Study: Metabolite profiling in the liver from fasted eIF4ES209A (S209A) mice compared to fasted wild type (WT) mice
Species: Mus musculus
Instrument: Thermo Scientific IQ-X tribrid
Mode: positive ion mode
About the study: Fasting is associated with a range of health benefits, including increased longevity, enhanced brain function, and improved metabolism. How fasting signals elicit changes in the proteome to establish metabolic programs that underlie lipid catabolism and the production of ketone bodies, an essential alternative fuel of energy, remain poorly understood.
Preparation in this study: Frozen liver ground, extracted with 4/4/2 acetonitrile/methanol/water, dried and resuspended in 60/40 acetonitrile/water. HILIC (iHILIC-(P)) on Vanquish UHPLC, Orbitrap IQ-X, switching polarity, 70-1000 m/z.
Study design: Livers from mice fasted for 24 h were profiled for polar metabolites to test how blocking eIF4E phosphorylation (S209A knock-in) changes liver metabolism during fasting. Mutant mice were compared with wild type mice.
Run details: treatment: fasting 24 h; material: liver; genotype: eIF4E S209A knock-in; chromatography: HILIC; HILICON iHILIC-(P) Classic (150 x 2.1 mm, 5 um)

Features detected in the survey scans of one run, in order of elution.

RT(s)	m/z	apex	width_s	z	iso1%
823	422.751	5.0e4	11	-	-
823	406.777	5.0e4	11	-	-
823	482.753	4.4e4	13	-	-
823	462.744	3.7e4	11	-	-
823	384.795	2.9e4	11	-	-
823	528.715	2.9e4	11	-	-
823	144.934	2.7e4	15	-	-
823	478.717	2.6e4	11	-	-
823	498.727	2.5e4	11	-	-
824	306.859	2.9e5	10	-	-
824	250.892	2.5e5	11	-	-
824	404.779	1.9e5	11	-	-
824	388.805	1.5e5	11	-	-
824	444.771	1.0e5	11	-	-
824	80.954	8.7e4	16	-	-
824	168.946	8.5e4	11	-	-
824	240.887	8.5e4	13	-	-
824	542.691	7.6e4	11	-	-
824	290.885	7.5e4	11	-	-
824	372.831	6.4e4	11	-	-
824	510.743	6.2e4	10	-	-
824	224.913	6.0e4	11	-	-
824	160.894	5.8e4	11	-	-
824	366.823	5.5e4	11	-	-
824	428.797	5.2e4	13	-	-
824	260.858	4.9e4	13	-	-
824	466.779	4.0e4	11	-	-
824	94.932	3.9e4	11	-	-
824	308.857	3.8e4	13	-	-
824	234.918	3.7e4	11	-	-
824	176.867	3.6e4	13	-	-
824	504.735	3.4e4	11	-	-
824	544.689	3.0e4	11	-	-
824	446.769	3.0e4	11	-	-
824	390.803	2.9e4	11	-	-
824	176.883	2.9e4	11	-	-
824	566.709	2.8e4	11	-	-
824	350.849	2.7e4	13	-	-
824	494.769	2.5e4	11	-	-
824	360.815	2.5e4	13	-	-
